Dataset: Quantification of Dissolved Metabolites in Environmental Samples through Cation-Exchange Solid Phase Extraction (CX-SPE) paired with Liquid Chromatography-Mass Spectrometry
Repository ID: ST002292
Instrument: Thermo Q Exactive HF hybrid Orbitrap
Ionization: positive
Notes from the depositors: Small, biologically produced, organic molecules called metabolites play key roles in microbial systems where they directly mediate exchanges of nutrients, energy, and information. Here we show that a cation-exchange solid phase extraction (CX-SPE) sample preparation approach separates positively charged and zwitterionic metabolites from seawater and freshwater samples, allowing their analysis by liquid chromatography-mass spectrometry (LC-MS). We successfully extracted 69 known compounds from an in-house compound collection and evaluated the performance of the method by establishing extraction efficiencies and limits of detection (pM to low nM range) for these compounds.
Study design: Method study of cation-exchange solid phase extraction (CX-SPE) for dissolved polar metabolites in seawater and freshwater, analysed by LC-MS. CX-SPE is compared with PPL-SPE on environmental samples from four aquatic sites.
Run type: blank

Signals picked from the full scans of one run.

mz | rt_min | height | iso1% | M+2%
281.150 | 7.41 | 4.2e4 | - | -
117.049 | 7.41 | 4.2e4 | - | -
111.044 | 7.41 | 4.1e4 | - | -
135.044 | 7.41 | 2.5e4 | - | -
379.591 | 7.41 | 2.1e4 | - | -
224.100 | 7.41 | 2.1e4 | - | -
224.092 | 7.41 | 2.0e4 | - | -
656.253 | 7.43 | 1.1e5 | - | -
140.034 | 7.43 | 8.2e4 | - | -
615.262 | 7.43 | 7.3e4 | 36 | -
550.709 | 7.43 | 5.3e4 | - | -
613.246 | 7.43 | 4.8e4 | - | -
168.063 | 7.43 | 3.0e4 | - | -
368.601 | 7.43 | 3.0e4 | - | -
110.080 | 7.43 | 2.7e4 | - | -
314.017 | 7.43 | 2.3e4 | - | -
189.020 | 7.43 | 2.3e4 | - | -
680.480 | 7.43 | 2.1e4 | - | -
349.994 | 7.43 | 1.8e4 | - | -
211.867 | 7.43 | 1.6e4 | - | -
474.144 | 7.45 | 6.3e4 | - | -
130.050 | 7.45 | 5.3e4 | - | -
232.062 | 7.45 | 4.0e4 | - | -
147.076 | 7.45 | 3.5e4 | - | -
233.915 | 7.45 | 2.9e4 | - | -
123.081 | 7.45 | 2.7e4 | - | -
261.121 | 7.45 | 2.5e4 | - | -
416.373 | 7.45 | 2.4e4 | - | -
170.027 | 7.45 | 2.3e4 | - | -
215.088 | 7.45 | 2.2e4 | - | -
406.057 | 7.45 | 2.1e4 | - | -
178.986 | 7.45 | 1.9e4 | - | -
132.066 | 7.46 | 2.1e4 | - | -
106.948 | 7.46 | 1.8e4 | - | -
109.040 | 7.48 | 3.4e4 | - | -
135.055 | 7.48 | 2.8e4 | - | -
448.164 | 7.48 | 2.4e4 | - | -
127.050 | 7.49 | 6.5e4 | - | -
149.060 | 7.49 | 2.5e4 | - | -
247.166 | 7.49 | 2.0e4 | - | -
536.166 | 7.49 | 2.0e4 | - | -
141.066 | 7.51 | 5.7e4 | - | -
144.928 | 7.51 | 2.2e4 | - | -
133.064 | 7.52 | 3.4e4 | - | -
453.190 | 7.52 | 3.0e4 | - | -
358.163 | 7.52 | 2.8e4 | - | -
523.232 | 7.52 | 2.2e4 | - | -
335.159 | 7.52 | 2.2e4 | - | -
198.186 | 7.52 | 2.1e4 | - | -
475.298 | 7.52 | 1.8e4 | - | -
331.201 | 7.54 | 2.8e4 | - | -
680.994 | 7.54 | 2.7e4 | - | -
102.055 | 7.54 | 2.5e4 | - | -
82.053 | 7.54 | 2.0e4 | - | -
406.203 | 7.56 | 3.6e4 | - | -
135.011 | 7.56 | 3.5e4 | - | -
153.066 | 7.56 | 2.9e4 | - | -
97.065 | 7.56 | 2.6e4 | - | -
340.620 | 7.56 | 2.5e4 | - | -
100.040 | 7.56 | 1.7e4 | - | -
489.045 | 7.57 | 9.5e4 | - | -
202.993 | 7.57 | 5.0e4 | - | -
181.191 | 7.57 | 3.8e4 | - | -
298.176 | 7.57 | 3.3e4 | - | -
183.965 | 7.57 | 3.3e4 | - | -
237.077 | 7.57 | 2.8e4 | - | -
140.959 | 7.57 | 2.7e4 | - | -
145.995 | 7.57 | 2.6e4 | - | -
179.064 | 7.57 | 2.4e4 | - | -
167.118 | 7.57 | 2.2e4 | - | -
153.077 | 7.57 | 2.1e4 | - | -
115.051 | 7.57 | 1.9e4 | - | -
180.379 | 7.59 | 8.1e4 | - | -
181.647 | 7.59 | 7.7e4 | - | -
104.969 | 7.59 | 5.0e4 | - | -
212.901 | 7.59 | 4.1e4 | - | -
211.294 | 7.59 | 4.0e4 | - | -
238.061 | 7.59 | 2.8e4 | - | -
78.956 | 7.59 | 2.4e4 | - | -
474.646 | 7.59 | 2.2e4 | - | -
62.471 | 7.59 | 1.7e4 | - | -
578.275 | 7.60 | 9.6e4 | - | -
136.022 | 7.60 | 7.6e4 | - | -
136.994 | 7.60 | 5.7e4 | - | -
439.211 | 7.60 | 4.5e4 | - | -
193.002 | 7.60 | 3.9e4 | - | -
216.066 | 7.60 | 3.2e4 | - | -
572.135 | 7.60 | 2.9e4 | - | -
642.148 | 7.60 | 2.5e4 | - | -
166.087 | 7.60 | 2.5e4 | - | -
170.118 | 7.60 | 2.4e4 | - | -
98.097 | 7.60 | 2.1e4 | - | -
150.091 | 7.60 | 2.0e4 | - | -
108.081 | 7.60 | 1.8e4 | - | -
163.001 | 7.62 | 6.0e4 | - | -
430.020 | 7.62 | 3.7e4 | - | -
167.093 | 7.62 | 2.7e4 | - | -
217.089 | 7.62 | 2.7e4 | - | -
108.927 | 7.62 | 2.3e4 | - | -
109.102 | 7.62 | 2.3e4 | - | -
180.784 | 7.62 | 2.2e4 | - | -
149.014 | 7.62 | 2.1e4 | - | -
127.062 | 7.62 | 1.9e4 | - | -
105.045 | 7.63 | 1.2e5 | - | -
430.058 | 7.63 | 1.1e5 | 25 | -
421.200 | 7.63 | 9.4e4 | - | -
196.027 | 7.63 | 7.0e4 | - | -
543.155 | 7.63 | 4.7e4 | 72 | -
382.201 | 7.63 | 4.5e4 | - | -
227.237 | 7.63 | 4.2e4 | - | -
90.917 | 7.63 | 3.5e4 | - | -
136.019 | 7.63 | 3.2e4 | - | -
352.047 | 7.63 | 2.4e4 | - | -
144.928 | 7.63 | 2.3e4 | - | -
135.044 | 7.63 | 2.3e4 | - | -
150.113 | 7.63 | 2.2e4 | - | -
371.229 | 7.63 | 2.2e4 | - | -
257.152 | 7.65 | 7.3e4 | - | -
126.078 | 7.65 | 3.9e4 | - | -
189.020 | 7.65 | 2.7e4 | - | -
150.965 | 7.66 | 5.5e4 | - | -
437.611 | 7.66 | 4.3e4 | - | -
391.190 | 7.66 | 3.1e4 | - | -
170.166 | 7.66 | 2.7e4 | - | -
93.034 | 7.66 | 2.7e4 | - | -
407.050 | 7.66 | 2.5e4 | - | -
658.248 | 7.66 | 1.7e4 | - | -
641.146 | 7.68 | 7.9e4 | - | -
173.092 | 7.68 | 3.8e4 | - | -
67.030 | 7.68 | 2.3e4 | - | -
524.216 | 7.69 | 4.6e4 | - | -
286.249 | 7.69 | 4.4e4 | - | -
195.113 | 7.69 | 3.0e4 | - | -
398.125 | 7.69 | 2.6e4 | - | -
184.170 | 7.69 | 2.4e4 | - | -
170.097 | 7.69 | 1.8e4 | - | -
211.868 | 7.69 | 1.7e4 | - | -
272.152 | 7.69 | 1.7e4 | - | -
97.992 | 7.71 | 2.9e4 | - | -
168.065 | 7.71 | 1.9e4 | - | -
506.206 | 7.73 | 2.2e4 | - | -
68.050 | 7.73 | 1.9e4 | - | -
229.199 | 7.74 | 2.6e4 | - | -
226.108 | 7.74 | 2.1e4 | - | -
158.118 | 7.74 | 1.8e4 | - | -
243.134 | 7.74 | 1.7e4 | - | -
149.060 | 7.74 | 1.6e4 | - | -
124.100 | 7.76 | 3.5e4 | - | -
227.139 | 7.76 | 3.0e4 | - | -
179.118 | 7.76 | 2.0e4 | - | -
326.160 | 7.76 | 1.7e4 | - | -
220.133 | 7.76 | 1.6e4 | - | -
717.127 | 7.76 | 1.6e4 | - | -
176.139 | 7.77 | 7.8e4 | - | -
336.326 | 7.77 | 4.3e4 | - | -
385.197 | 7.77 | 4.1e4 | - | -
521.217 | 7.77 | 2.9e4 | - | -
297.160 | 7.77 | 1.8e4 | - | -
208.170 | 7.77 | 1.6e4 | - | -
153.066 | 7.79 | 2.8e4 | - | -
170.100 | 7.79 | 2.5e4 | - | -
475.297 | 7.79 | 2.3e4 | - | -
312.041 | 7.79 | 2.1e4 | - | -
136.076 | 7.79 | 2.0e4 | - | -
164.107 | 7.79 | 1.9e4 | - | -
257.165 | 7.79 | 1.9e4 | - | -
170.165 | 7.79 | 1.7e4 | - | -
255.044 | 7.82 | 3.4e4 | - | -
156.102 | 7.82 | 1.6e4 | - | -
226.211 | 7.83 | 2.0e4 | - | -
122.060 | 7.83 | 2.0e4 | - | -
317.171 | 7.83 | 1.8e4 | - | -
73.066 | 7.83 | 1.6e4 | - | -
243.150 | 7.85 | 3.0e4 | - | -
331.202 | 7.85 | 1.9e4 | - | -
219.047 | 7.85 | 1.5e4 | - | -
163.050 | 7.87 | 2.4e4 | - | -
113.060 | 7.87 | 2.4e4 | - | -
314.018 | 7.87 | 2.1e4 | - | -
158.096 | 7.87 | 1.5e4 | - | -
335.159 | 7.88 | 1.9e4 | - | -
304.176 | 7.88 | 1.7e4 | - | -
233.112 | 7.88 | 1.5e4 | - | -
208.133 | 7.90 | 2.8e4 | - | -
217.089 | 7.90 | 1.8e4 | - | -
590.063 | 7.90 | 1.7e4 | - | -
561.082 | 7.90 | 1.7e4 | - | -
133.072 | 7.90 | 1.6e4 | - | -
462.143 | 7.91 | 2.2e4 | - | -
318.301 | 7.91 | 2.1e4 | - | -
297.160 | 7.91 | 1.9e4 | - | -
168.065 | 7.91 | 1.7e4 | - | -
86.097 | 7.91 | 1.6e4 | - | -
225.123 | 7.91 | 1.6e4 | - | -
154.097 | 7.93 | 1.1e5 | - | -
102.067 | 7.93 | 8.9e4 | - | -
129.102 | 7.93 | 8.7e4 | - | -
151.098 | 7.93 | 8.6e4 | - | -
155.054 | 7.93 | 5.5e4 | - | -
175.098 | 7.93 | 4.6e4 | - | -
475.143 | 7.93 | 4.1e4 | - | -
139.098 | 7.93 | 4.0e4 | - | -
184.108 | 7.93 | 3.9e4 | - | -
551.211 | 7.93 | 3.2e4 | - | -
120.056 | 7.93 | 2.7e4 | - | -
352.047 | 7.93 | 2.3e4 | - | -
452.322 | 7.93 | 2.2e4 | - | -
128.071 | 7.93 | 2.1e4 | - | -
319.055 | 7.93 | 2.0e4 | - | -
207.124 | 7.93 | 2.0e4 | - | -
580.687 | 7.93 | 2.0e4 | - | -
127.062 | 7.93 | 1.9e4 | - | -
216.124 | 7.93 | 1.9e4 | - | -
180.113 | 7.93 | 1.9e4 | - | -
410.374 | 7.93 | 1.7e4 | - | -
215.088 | 7.93 | 1.6e4 | - | -
194.129 | 7.93 | 1.5e4 | - | -
340.619 | 7.94 | 3.0e4 | - | -
616.264 | 7.94 | 2.5e4 | - | -
153.077 | 7.94 | 2.3e4 | - | -
144.928 | 7.94 | 2.3e4 | - | -
198.149 | 7.94 | 2.1e4 | - | -
411.261 | 7.94 | 1.8e4 | - | -
105.045 | 7.96 | 9.0e4 | - | -
209.154 | 7.96 | 2.6e4 | - | -
349.994 | 7.96 | 2.5e4 | - | -
369.599 | 7.96 | 2.3e4 | - | -
115.051 | 7.96 | 2.1e4 | - | -
285.181 | 7.96 | 2.0e4 | - | -
412.993 | 7.96 | 1.9e4 | - | -
171.084 | 7.96 | 1.8e4 | - | -
284.161 | 7.96 | 1.6e4 | - | -
235.913 | 7.97 | 2.2e4 | - | -
170.081 | 7.97 | 2.2e4 | - | -
233.915 | 7.97 | 2.0e4 | - | -
244.134 | 7.97 | 2.0e4 | - | -
714.212 | 7.97 | 1.9e4 | - | -
217.107 | 7.97 | 1.7e4 | - | -
579.277 | 7.99 | 3.4e4 | - | -
141.034 | 7.99 | 3.3e4 | - | -
237.076 | 7.99 | 2.7e4 | - | -
312.144 | 7.99 | 2.4e4 | - | -
278.903 | 7.99 | 2.1e4 | - | -
430.021 | 7.99 | 1.9e4 | - | -
456.156 | 7.99 | 1.9e4 | - | -
313.143 | 7.99 | 1.8e4 | - | -
140.071 | 7.99 | 1.5e4 | - | -
150.091 | 7.99 | 1.5e4 | - | -
163.075 | 8.01 | 3.2e4 | - | -
336.326 | 8.01 | 2.8e4 | - | -
448.164 | 8.01 | 2.4e4 | - | -
224.100 | 8.01 | 2.2e4 | - | -
295.058 | 8.01 | 2.1e4 | - | -
561.082 | 8.01 | 1.7e4 | - | -
136.021 | 8.02 | 5.2e4 | - | -
113.046 | 8.02 | 2.2e4 | - | -
189.074 | 8.02 | 2.0e4 | - | -
84.081 | 8.02 | 1.8e4 | - | -
250.941 | 8.02 | 1.8e4 | - | -
121.076 | 8.02 | 1.8e4 | - | -
156.102 | 8.02 | 1.7e4 | - | -
92.071 | 8.02 | 1.6e4 | - | -
152.071 | 8.04 | 2.0e4 | - | -
485.135 | 8.04 | 2.0e4 | - | -
164.093 | 8.04 | 2.0e4 | - | -
149.060 | 8.04 | 1.7e4 | - | -
100.051 | 8.05 | 4.9e4 | - | -
166.017 | 8.05 | 2.4e4 | - | -
379.172 | 8.05 | 2.1e4 | - | -
73.065 | 8.05 | 1.9e4 | - | -
170.027 | 8.05 | 1.9e4 | - | -
187.144 | 8.08 | 1.8e4 | - | -
422.203 | 8.10 | 1.9e4 | - | -
150.113 | 8.10 | 1.8e4 | - | -
316.188 | 8.10 | 1.8e4 | - | -
215.088 | 8.10 | 1.8e4 | - | -
157.061 | 8.10 | 1.5e4 | - | -
121.040 | 8.12 | 4.8e4 | - | -
112.040 | 8.12 | 4.6e4 | - | -
312.144 | 8.12 | 2.3e4 | - | -
318.301 | 8.12 | 2.1e4 | - | -
410.183 | 8.12 | 2.0e4 | - | -
580.687 | 8.12 | 2.0e4 | - | -
161.096 | 8.12 | 1.9e4 | - | -
93.034 | 8.12 | 1.8e4 | - | -
185.129 | 8.12 | 1.7e4 | - | -
427.155 | 8.12 | 1.7e4 | - | -
227.175 | 8.12 | 1.5e4 | - | -
105.045 | 8.13 | 8.5e4 | - | -
198.149 | 8.13 | 2.3e4 | - | -
551.709 | 8.13 | 1.8e4 | - | -
349.994 | 8.13 | 1.6e4 | - | -
194.129 | 8.13 | 1.5e4 | - | -
218.936 | 8.15 | 2.0e4 | - | -
82.945 | 8.15 | 1.9e4 | - | -
252.025 | 8.15 | 1.7e4 | - | -
154.050 | 8.16 | 2.9e4 | - | -
88.022 | 8.16 | 2.5e4 | - | -
140.959 | 8.16 | 2.0e4 | - | -
229.199 | 8.16 | 2.0e4 | - | -
108.081 | 8.16 | 1.7e4 | - | -
257.165 | 8.16 | 1.6e4 | - | -
154.086 | 8.18 | 1.8e4 | - | -
208.170 | 8.18 | 1.8e4 | - | -
549.071 | 8.21 | 5.9e4 | - | -
294.134 | 8.21 | 1.5e4 | - | -
87.092 | 8.22 | 9.0e4 | - | -
133.064 | 8.22 | 3.2e4 | - | -
134.118 | 8.22 | 1.7e4 | - | -
335.986 | 8.24 | 5.2e4 | - | -
497.118 | 8.24 | 4.2e4 | - | -
124.898 | 8.24 | 3.6e4 | - | -
216.095 | 8.24 | 2.9e4 | - | -
602.662 | 8.24 | 2.8e4 | - | -
251.223 | 8.24 | 2.7e4 | - | -
471.354 | 8.24 | 2.3e4 | - | -
135.044 | 8.24 | 2.0e4 | - | -
222.113 | 8.24 | 1.6e4 | - | -
136.971 | 8.24 | 1.6e4 | - | -
136.076 | 8.24 | 1.5e4 | - | -
162.113 | 8.26 | 7.4e4 | - | -
547.073 | 8.26 | 5.0e4 | - | -
496.119 | 8.26 | 5.0e4 | - | -
126.895 | 8.26 | 4.0e4 | - | -
89.108 | 8.26 | 2.2e4 | - | -
109.102 | 8.26 | 2.0e4 | - | -
118.117 | 8.26 | 1.8e4 | - | -
337.983 | 8.27 | 4.9e4 | - | -
226.211 | 8.27 | 1.9e4 | - | -
452.321 | 8.27 | 1.7e4 | - | -
138.055 | 8.29 | 8.6e4 | - | -
148.112 | 8.29 | 2.3e4 | - | -
146.081 | 8.29 | 2.3e4 | - | -
140.034 | 8.29 | 2.3e4 | - | -
138.969 | 8.29 | 2.1e4 | - | -
382.201 | 8.29 | 2.1e4 | - | -
100.040 | 8.30 | 4.1e4 | - | -
409.105 | 8.32 | 1.2e5 | - | -
164.082 | 8.32 | 1.2e5 | - | -
69.045 | 8.32 | 1.2e5 | - | -
239.065 | 8.32 | 1.2e5 | - | -
146.092 | 8.32 | 1.2e5 | - | -
144.077 | 8.32 | 1.1e5 | - | -
164.118 | 8.32 | 1.1e5 | - | -
234.135 | 8.32 | 1.1e5 | - | -
142.134 | 8.32 | 1.1e5 | - | -
143.082 | 8.32 | 1.1e5 | - | -
188.093 | 8.32 | 1.1e5 | - | -
160.108 | 8.32 | 1.1e5 | - | -
198.124 | 8.32 | 1.0e5 | - | -
216.125 | 8.32 | 1.0e5 | - | -
232.119 | 8.32 | 1.0e5 | - | -
180.113 | 8.32 | 1.0e5 | - | -
96.056 | 8.32 | 1.0e5 | - | -
173.082 | 8.32 | 1.0e5 | - | -
139.123 | 8.32 | 1.0e5 | - | -
84.064 | 8.32 | 9.9e4 | - | -
191.093 | 8.32 | 9.8e4 | - | -
211.119 | 8.32 | 9.5e4 | - | -
134.071 | 8.32 | 9.4e4 | - | -
236.114 | 8.32 | 9.3e4 | - | -
179.129 | 8.32 | 9.3e4 | - | -
152.093 | 8.32 | 9.2e4 | - | -
141.114 | 8.32 | 9.2e4 | - | -
182.093 | 8.32 | 9.2e4 | - | -
189.114 | 8.32 | 9.1e4 | - | -
210.135 | 8.32 | 9.1e4 | - | -
180.124 | 8.32 | 9.0e4 | - | -
187.119 | 8.32 | 9.0e4 | - | -
209.103 | 8.32 | 8.8e4 | - | -
178.098 | 8.32 | 8.7e4 | - | -
199.119 | 8.32 | 8.7e4 | - | -
185.104 | 8.32 | 8.6e4 | - | -
247.130 | 8.32 | 8.5e4 | - | -
173.103 | 8.32 | 8.5e4 | - | -
230.140 | 8.32 | 8.4e4 | - | -
235.130 | 8.32 | 8.4e4 | - | -
209.140 | 8.32 | 8.3e4 | - | -
153.102 | 8.32 | 8.3e4 | - | -
219.135 | 8.32 | 8.2e4 | - | -
381.110 | 8.32 | 8.2e4 | - | -
169.097 | 8.32 | 8.2e4 | - | -
257.151 | 8.32 | 8.2e4 | - | -
229.119 | 8.32 | 7.8e4 | - | -
246.135 | 8.32 | 7.8e4 | - | -
195.088 | 8.32 | 7.8e4 | - | -
159.113 | 8.32 | 7.7e4 | - | -
218.104 | 8.32 | 7.5e4 | - | -
219.124 | 8.32 | 7.5e4 | - | -
155.082 | 8.32 | 7.2e4 | - | -
273.146 | 8.32 | 7.1e4 | - | -
141.066 | 8.32 | 7.0e4 | - | -
180.109 | 8.32 | 6.8e4 | - | -
319.055 | 8.32 | 6.8e4 | - | -
185.140 | 8.32 | 6.8e4 | - | -
259.130 | 8.32 | 6.7e4 | - | -
107.061 | 8.32 | 6.5e4 | - | -
142.061 | 8.32 | 6.5e4 | - | -
261.146 | 8.32 | 6.5e4 | - | -
223.119 | 8.32 | 6.5e4 | - | -
